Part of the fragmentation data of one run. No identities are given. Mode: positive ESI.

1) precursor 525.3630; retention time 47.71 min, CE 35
507.1311 100
389.0992 42
489.0660 25
481.2028 21
363.2498 19
345.1995 19
488.3527 18
467.4014 14
509.1445 12
317.2590 11

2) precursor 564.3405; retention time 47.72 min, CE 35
528.9920 100
234.9504 17
191.0082 14
279.1249 9
367.0865 8
323.0073 7
410.9914 7
486.8990 2
365.1415 2
321.0607 2

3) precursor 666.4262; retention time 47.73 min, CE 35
649.1440 100
650.2211 17
271.1637 8
535.0620 5
287.0246 4
519.1130 4
309.1877 3
265.1367 3
353.1519 3
605.1835 2

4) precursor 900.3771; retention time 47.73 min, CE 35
330.1630 100
716.1871 65
785.2194 38
813.2936 29
580.2504 25
882.3189 21
758.2877 18
390.2419 17
261.0780 15
606.3135 14

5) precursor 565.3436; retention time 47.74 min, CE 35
529.0528 100
271.0585 85
433.0660 38
530.1281 14
234.9965 12
190.9782 11
528.4373 11
278.9916 9
366.9942 8
322.9883 6

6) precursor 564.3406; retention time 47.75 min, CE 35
528.9758 100
234.9982 17
191.0149 15
279.0611 9
322.9731 8
367.0860 8
410.9689 6
365.0799 2
487.1547 2
321.0688 1

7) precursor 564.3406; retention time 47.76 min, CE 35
528.9663 100
271.1067 35
433.0992 19
234.9785 14
191.0021 9
530.1772 9
278.9654 8
322.9976 7
367.0210 7
410.9999 6

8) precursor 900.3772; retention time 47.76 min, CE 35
330.1295 100
716.1455 60
785.2781 39
813.3414 30
580.2828 23
882.2480 22
606.2271 17
390.1970 16
261.1358 15
758.3743 14

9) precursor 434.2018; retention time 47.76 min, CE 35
272.0790 100
271.0419 41

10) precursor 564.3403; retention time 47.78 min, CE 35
529.0029 100
271.1630 18
235.0409 12
190.9815 10
278.9296 9
433.0822 9
530.1282 7
322.9769 7
367.0372 7
411.0403 5

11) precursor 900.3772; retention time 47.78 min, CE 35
330.1403 100
716.2745 64
785.3521 42
813.2297 25
580.2549 24
882.3024 21
261.1577 17
758.3124 16
390.2176 13
275.1376 13

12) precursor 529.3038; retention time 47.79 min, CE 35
191.0500 100
511.2833 85
235.0279 55
488.0916 45
278.9759 40
485.2816 31
367.1005 30
276.9578 28
410.9076 23
322.9704 23

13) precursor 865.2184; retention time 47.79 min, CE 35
821.4880 100
847.3383 94
846.4295 83
689.5034 74
703.3436 45
832.9035 42
702.2821 40
617.3031 33
509.5677 23
316.8778 21

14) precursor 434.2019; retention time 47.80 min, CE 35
272.0764 100
271.0563 45

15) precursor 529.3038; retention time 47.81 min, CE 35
190.9564 100
511.1442 70
488.0900 64
235.1241 57
485.2148 37
367.1082 28
483.3414 22
279.0112 19
189.2028 16
486.8498 16

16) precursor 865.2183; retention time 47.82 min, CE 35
847.3343 100
689.5272 67
616.9184 49
439.0668 33
703.3234 30
639.3975 29
821.3858 26
343.2861 24
509.4091 21
518.0811 20

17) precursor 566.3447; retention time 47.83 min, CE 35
529.9469 100
531.0754 22
272.0891 12
271.0880 12
434.1600 8
190.9345 7
235.0714 7
236.0755 5
192.0189 5
279.9007 4

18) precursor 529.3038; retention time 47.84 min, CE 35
190.9693 100
235.0072 80
487.9419 55
323.0094 43
511.2395 31
367.0320 29
485.2363 22
487.1168 21
278.9366 21
320.9558 20

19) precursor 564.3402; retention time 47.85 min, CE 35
531.1733 100
530.2496 80
272.0699 40
271.0581 35
434.1760 27
529.2820 12
234.9649 12
237.1059 10
193.0558 9
190.9376 9

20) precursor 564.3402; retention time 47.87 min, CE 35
530.1022 100
531.0645 87
272.1924 31
271.2003 27
434.1400 21
529.2957 13
234.9504 12
191.0491 12
236.1069 10
279.9576 8

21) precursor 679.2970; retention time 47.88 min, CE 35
522.1616 100
643.1800 34
647.2778 31
661.1537 22
629.3519 11
490.1710 5
464.3073 5
611.1999 5
523.2287 4
508.0330 3

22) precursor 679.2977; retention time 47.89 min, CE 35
522.2043 100
643.1632 36
647.3585 31
661.1437 23
629.2348 11
611.2762 5
490.2715 5
523.2004 5
464.1852 4
508.1420 3

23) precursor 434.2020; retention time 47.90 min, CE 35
272.0520 100
271.0708 44

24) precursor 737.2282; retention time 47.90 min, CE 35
271.0463 100
433.0284 51
575.1324 8
719.1849 1
313.1955 1

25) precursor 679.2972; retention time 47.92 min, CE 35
522.2324 100
643.1616 38
647.2072 33
661.1502 25
629.2401 12
611.2448 5
464.2782 4
490.2059 4
508.1499 4
523.2476 3

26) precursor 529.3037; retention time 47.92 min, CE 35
512.1937 100
513.3603 97
339.1107 33
498.1142 28
191.0608 27
489.3276 21
236.1608 19
191.9587 15
235.1175 13
486.4089 13

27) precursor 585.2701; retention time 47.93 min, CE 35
449.3649 100
567.3957 24
541.3292 9
409.3047 7
566.3088 7
525.5049 6
495.1212 5
554.2830 4
405.3996 4
399.2499 4

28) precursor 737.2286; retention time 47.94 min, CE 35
271.0986 100
433.0192 49
575.2492 11
313.1222 1
719.2626 1
557.2717 1

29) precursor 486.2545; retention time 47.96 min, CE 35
468.4060 100
338.9959 100
321.0096 59
338.3140 35
477.0395 35
451.0403 25
356.2459 19
467.1807 18
342.2308 16
469.2454 16

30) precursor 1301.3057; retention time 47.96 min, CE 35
1256.4081 100
1283.7618 71
976.5919 61
1121.3296 41
424.2587 38
1060.4032 32
618.2787 29
1053.3613 27
921.4761 27
1238.5535 18

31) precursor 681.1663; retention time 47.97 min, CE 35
301.0743 100
523.2288 62
644.1703 37
648.2788 30
463.0679 29
522.3653 23
662.2305 23
286.0739 9
630.1927 8
524.1995 7

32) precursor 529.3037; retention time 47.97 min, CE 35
512.2445 100
513.1331 54
502.5715 54
501.1356 37
489.2650 31
235.2480 31
339.6848 22
191.0417 21
470.1881 20
368.3149 20

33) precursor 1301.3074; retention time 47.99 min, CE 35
977.3452 100

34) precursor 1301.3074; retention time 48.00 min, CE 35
1285.2950 100
1180.3641 93
1137.5715 86
1061.4233 79
452.2815 76
989.1777 73
933.4364 72
744.2429 55
1269.4810 49
1283.3201 48

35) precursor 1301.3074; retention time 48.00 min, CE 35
1258.7433 100
651.9827 93
1170.7036 92
855.4299 81
1251.2793 80
1269.2950 70
626.9720 63
1270.6592 58
1083.7609 35
1036.5636 31

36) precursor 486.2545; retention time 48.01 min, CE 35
320.8295 100
338.9163 90
468.5424 54
162.9520 12
450.9677 8
398.0464 8
421.0841 6
453.3257 6
305.3289 6
469.4091 5

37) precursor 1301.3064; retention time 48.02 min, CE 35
1125.6559 100

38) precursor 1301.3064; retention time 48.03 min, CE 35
789.4257 100
1033.9843 86
1256.8685 77

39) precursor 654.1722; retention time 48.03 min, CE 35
522.1041 100
272.0244 62
273.1360 44
271.0103 36
521.0694 36
520.0352 30
274.1941 24
406.2401 6
404.3297 5
403.3821 5

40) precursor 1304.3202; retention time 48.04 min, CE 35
652.9629 100
1114.3820 66
1286.0801 58
1025.8857 39

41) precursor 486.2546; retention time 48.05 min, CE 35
320.9608 100
338.9643 96
162.8993 13
450.7390 12
338.2512 12
442.0919 10
467.7514 9
320.2310 9
451.3545 9
199.2067 7

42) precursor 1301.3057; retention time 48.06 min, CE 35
1283.6646 100
1000.6224 46
1093.2395 42
976.9171 41
813.2621 28

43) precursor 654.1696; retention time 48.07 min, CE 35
522.0826 100
272.0350 79
271.0555 66
521.1504 48
273.0706 47
520.1021 32
274.1854 29
568.0739 12
436.1705 7
636.1135 7

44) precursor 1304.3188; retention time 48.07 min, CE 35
739.4319 100
1259.7382 83

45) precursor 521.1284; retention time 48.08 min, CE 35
273.2034 100
272.3281 22
503.0824 19
271.0567 18
485.0443 15
315.1519 7
381.1904 6
297.1364 5
153.0156 4
339.2609 4

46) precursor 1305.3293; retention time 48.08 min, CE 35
1127.5598 100
1113.5533 91
1094.1199 64
1048.1455 56

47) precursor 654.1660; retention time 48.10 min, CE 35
272.0532 100
522.1900 86
271.0622 75
273.0709 64
521.1479 50
274.0974 33
520.1058 26
519.0931 10
568.2004 8
567.3566 6

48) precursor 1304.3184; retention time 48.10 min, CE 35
1171.6245 100
1123.1975 73
1242.5798 53

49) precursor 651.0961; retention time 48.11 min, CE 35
271.0322 100
519.1417 64
565.1038 6
433.0129 5
475.1346 3
403.1987 3
501.2200 1

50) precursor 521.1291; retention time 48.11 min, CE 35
273.0871 100
271.0728 28
272.1008 21
503.1213 14
485.0110 9
435.1556 7
381.2369 6
315.1686 5
297.2324 4
153.0961 4

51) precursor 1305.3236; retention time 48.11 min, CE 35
1028.4045 100
749.2821 50
974.4155 40

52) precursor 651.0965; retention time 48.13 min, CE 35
271.0776 100
519.0590 62
565.0340 5
433.0533 5
475.1458 4
403.1578 2
313.1785 1
501.1268 1

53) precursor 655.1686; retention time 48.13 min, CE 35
273.1344 100
523.0848 93
272.0351 82
271.0429 64
274.1500 41
522.1577 38
521.2395 36
275.0571 20
437.1142 14
569.1378 8

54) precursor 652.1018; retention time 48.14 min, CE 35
271.1088 100
519.0698 57
272.1178 20
520.1277 19
565.0706 6
433.0513 4
475.1132 3
403.1295 2
566.0953 2
434.0333 2

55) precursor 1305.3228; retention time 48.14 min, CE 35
921.7871 100

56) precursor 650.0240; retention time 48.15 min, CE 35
250.2736 100
492.4431 23

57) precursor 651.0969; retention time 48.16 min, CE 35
271.0404 100
519.1169 58
433.1247 5
565.1454 5
475.1755 3
403.2491 2
501.1476 2

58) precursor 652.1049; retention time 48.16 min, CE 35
271.0635 100
519.0455 58
272.0663 23
520.0981 22
565.0299 6
433.0744 4
475.1145 4
566.0048 3
403.1375 2
434.1541 2

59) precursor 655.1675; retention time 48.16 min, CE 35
273.0633 100
272.0950 94
523.1301 80
271.0458 73
274.0682 34
522.1827 29
275.0069 25
521.1506 18
436.6512 8
569.2703 8

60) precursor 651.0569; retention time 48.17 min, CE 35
271.0134 100
519.1033 54
565.1354 7
433.0103 5
475.1216 3
403.1937 2
501.2446 2
313.1875 1

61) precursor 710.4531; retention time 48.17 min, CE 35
692.2216 100
693.1225 67
421.9279 42

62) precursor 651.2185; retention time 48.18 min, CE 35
271.0370 100
519.0775 63
433.0498 6
565.0881 5
475.0777 3
403.2382 2
501.2188 1
633.0269 1
313.1646 1

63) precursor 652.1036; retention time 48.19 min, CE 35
271.0551 100
519.0988 55
272.1018 31
520.1033 30
565.0549 5
433.0564 4
566.1578 3
475.1713 3
434.2068 2
403.1331 2

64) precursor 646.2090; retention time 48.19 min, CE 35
628.5526 100

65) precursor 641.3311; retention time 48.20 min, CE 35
584.3644 100
476.1505 41

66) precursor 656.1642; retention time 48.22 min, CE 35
273.0640 100
272.0318 50
521.0140 48
274.0804 45
522.0355 42
271.1313 38
523.7993 37
274.9656 34
478.3504 21
276.1663 18

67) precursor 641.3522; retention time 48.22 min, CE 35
350.5281 100
393.1511 87

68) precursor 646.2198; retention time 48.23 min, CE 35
524.3764 100

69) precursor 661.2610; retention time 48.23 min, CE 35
601.4949 100
567.4963 100
617.4454 83
629.0855 62
239.0846 58
611.5568 55
301.0522 44
505.5073 41
643.5676 41
499.1971 27

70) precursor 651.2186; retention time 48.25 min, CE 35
271.0000 100
519.0596 61
565.0773 7
433.1096 6
475.1688 3
403.1461 1
501.0297 1

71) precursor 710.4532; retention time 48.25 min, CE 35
693.1860 100
353.3153 16
485.1491 9
666.5930 8
440.9360 7
472.8972 7
547.8047 6
396.8311 5
601.4579 5
561.5188 4

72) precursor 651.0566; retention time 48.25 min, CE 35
271.0707 100
519.0510 56
565.0416 5
433.0529 5
475.0911 3
501.0633 2
403.0726 1

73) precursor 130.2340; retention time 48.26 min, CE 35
83.8756 100
74.0215 3
102.0227 2
112.0510 2

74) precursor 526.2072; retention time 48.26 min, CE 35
441.3884 100
439.5825 80
494.3121 77
389.4335 30

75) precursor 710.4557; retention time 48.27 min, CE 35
693.0119 100
580.3698 30

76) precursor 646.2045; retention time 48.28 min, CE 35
596.1796 100
629.3569 46
180.7928 42

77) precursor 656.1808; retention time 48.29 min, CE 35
272.1145 100
273.1771 90
524.1758 85
274.1936 78
520.9731 71
521.9873 62
275.3279 40
436.7603 33
276.1616 30
437.9767 22

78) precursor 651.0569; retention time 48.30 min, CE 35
271.0578 100
519.0908 54
565.0586 7
433.0499 4
475.0673 3
403.2202 1
501.0921 1

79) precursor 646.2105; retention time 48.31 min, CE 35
627.8091 100
618.5591 98
466.0472 65
628.4395 51

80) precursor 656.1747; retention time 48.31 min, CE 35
274.1318 100
524.1703 100
273.1412 94
271.1755 79
523.2346 76
272.0560 44
522.0400 29
435.2984 24
597.3504 20
568.1407 17

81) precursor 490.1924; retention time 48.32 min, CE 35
265.4828 100
459.3526 77
473.2237 44

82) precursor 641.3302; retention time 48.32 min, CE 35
461.1810 100
469.0691 78
448.3636 70

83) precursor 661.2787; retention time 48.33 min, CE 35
522.2368 100
617.2258 69
317.1484 64
643.5421 64

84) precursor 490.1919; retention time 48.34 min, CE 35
369.3643 100
475.3467 50
418.1887 36
355.4518 21

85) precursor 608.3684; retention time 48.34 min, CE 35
573.0453 100
235.0145 19
191.0191 19
278.9417 15
323.0350 7
367.1023 7
455.0339 7
410.9649 5
530.9672 2
189.0441 2

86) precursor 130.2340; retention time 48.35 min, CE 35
83.9853 100
73.9742 3
101.9731 3
111.9611 2

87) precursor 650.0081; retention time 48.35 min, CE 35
286.6732 100
631.6013 38

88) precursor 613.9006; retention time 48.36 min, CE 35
477.2802 100
478.3372 25
433.3333 15
595.3391 15
596.3268 10
553.2259 6
434.4727 6
389.2307 3
213.8350 2
554.5549 2

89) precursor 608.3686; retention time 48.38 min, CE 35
573.0511 100
191.0205 24
235.0219 21
278.9854 15
367.0002 11
411.0238 11
323.0439 9
455.0549 4
189.1506 3
530.8771 2

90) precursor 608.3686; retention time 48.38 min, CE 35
574.1415 100
573.3431 16
191.0356 11
279.9193 11
456.1545 10
235.9931 10
278.9125 10
234.9869 8
192.0997 7
368.1012 6

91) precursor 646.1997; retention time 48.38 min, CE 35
628.4276 100

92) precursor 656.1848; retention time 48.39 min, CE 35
272.0766 100
273.1222 92
524.2761 89
271.0757 84
275.3174 71
522.1077 56
274.0499 52
537.7035 52
523.2465 44
480.0013 16

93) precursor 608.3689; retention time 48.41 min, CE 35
573.0482 100
235.0193 18
191.0132 15
278.8367 12
367.0239 10
322.9406 6
455.1299 5
411.0189 5
365.0564 3
454.3869 2

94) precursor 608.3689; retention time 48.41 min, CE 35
574.0016 100
235.0792 11
279.9557 9
190.9585 7
278.8459 6
412.0947 5
236.0490 5
368.0386 4
367.0436 4
323.0212 4

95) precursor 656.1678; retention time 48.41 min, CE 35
272.0940 100
524.2094 96
273.1082 60
274.0335 59
271.1176 50
521.7257 35
275.0501 34
523.1670 29
522.4979 27
612.0245 19

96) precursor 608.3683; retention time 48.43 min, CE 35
574.0876 100
280.0882 11
191.0399 9
236.0140 8
368.2464 7
192.0905 6
411.9642 6
279.1217 5
366.3616 4
410.9421 3

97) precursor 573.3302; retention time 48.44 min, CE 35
188.8894 100
234.8984 83
191.1493 32
555.3097 27
423.3235 22
322.8463 19
278.1810 17

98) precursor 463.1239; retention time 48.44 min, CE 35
445.2276 100
301.3658 92
404.2391 43
252.1714 37

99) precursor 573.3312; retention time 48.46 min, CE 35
191.0060 100
278.7383 45
365.2526 41
556.5379 35
388.3225 32
555.2139 26
280.8322 24
189.0857 24
251.2244 18
441.2513 18

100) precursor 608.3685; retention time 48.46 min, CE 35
575.1878 100
574.4628 17
237.0330 9
193.0941 9
234.8432 9
190.9186 9
235.9655 8
280.9914 7
369.1307 7
191.9361 5

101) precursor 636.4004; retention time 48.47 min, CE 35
573.0050 100
235.1151 44
278.9846 41
191.0134 31
367.1348 23
454.9197 16
323.0184 14
341.0601 7
410.8564 7
381.2786 6

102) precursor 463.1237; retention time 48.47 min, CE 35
301.2198 100
431.0543 5
144.1100 4
303.2739 4
244.2942 2
444.3887 2
193.1293 2

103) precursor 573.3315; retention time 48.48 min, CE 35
191.0775 100
529.2070 44
235.0633 42
336.2868 42
188.9019 38
530.9346 32
367.0772 28
321.1629 28
241.0900 21
454.8982 20

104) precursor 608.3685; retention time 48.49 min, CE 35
574.9810 100
237.0988 8
234.8169 7
280.8255 6
191.0982 5
369.1407 5
457.1526 4
411.0164 4
192.9941 4
192.0402 4

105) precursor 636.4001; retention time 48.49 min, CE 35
573.1118 100
234.9845 47
367.0496 31
191.0428 28
455.1696 18
323.1306 17
279.1773 16
618.3743 10
411.1576 10
266.9332 9

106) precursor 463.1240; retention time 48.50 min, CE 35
301.2137 100
324.8357 9
445.4074 8
402.3014 8
448.2509 5

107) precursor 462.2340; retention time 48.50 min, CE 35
444.1451 100
432.4912 50
408.7028 44
426.3923 40
445.2064 39
435.2914 37

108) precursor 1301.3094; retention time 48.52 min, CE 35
814.3896 100

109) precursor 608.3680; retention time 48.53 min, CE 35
574.9837 100
234.9048 9
190.8780 9
236.0488 8
237.1484 6
193.0132 6
368.9323 6
322.9505 3
413.0408 3
367.1439 3

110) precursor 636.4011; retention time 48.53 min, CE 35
573.0090 100
234.9210 59
191.0251 40
279.0538 32
323.0167 29
367.0717 28
411.0200 20
321.0084 12
297.0922 8
340.9468 7

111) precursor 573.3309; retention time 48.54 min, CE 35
188.9518 100
192.1071 82
530.2475 80
430.2313 73
352.2979 69
556.2393 59
420.1336 55
511.8715 42
202.2211 41
557.4896 34

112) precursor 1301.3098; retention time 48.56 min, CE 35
1258.3533 100

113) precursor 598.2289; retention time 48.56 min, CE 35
434.2383 100
452.2446 28
416.3023 27
270.2216 16
252.1142 16
455.1722 11
554.2277 10
408.4368 5
536.4067 4
350.8883 3

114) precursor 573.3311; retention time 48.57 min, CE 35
556.5234 100
530.4360 68
330.1510 49
412.4515 45
190.9895 33
467.1442 32
367.3322 32
499.1131 26
331.2080 24
326.1249 22

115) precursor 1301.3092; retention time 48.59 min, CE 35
651.0715 100
661.5791 38

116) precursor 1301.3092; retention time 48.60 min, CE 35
1053.3853 100
458.3316 36
1259.3146 32

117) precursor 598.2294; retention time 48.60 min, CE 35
434.1987 100
416.2899 28
252.0777 18
452.2199 17
270.1765 15
554.3588 6
455.0663 4
408.3102 2
351.1273 2
536.1797 1

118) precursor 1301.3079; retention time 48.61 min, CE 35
962.7996 100
789.2073 38

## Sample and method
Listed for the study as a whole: Petroselinum crispum, blank sample
Instrument: LTQ-FT (Thermo Fisher Scientific)
Sample: tissue: shoot; treatment: greenhouse grown, 34S labeled; organism: Petroselinum crispum; cultivar: Paramount
Dataset: LC-MS analysis of parsley
Repository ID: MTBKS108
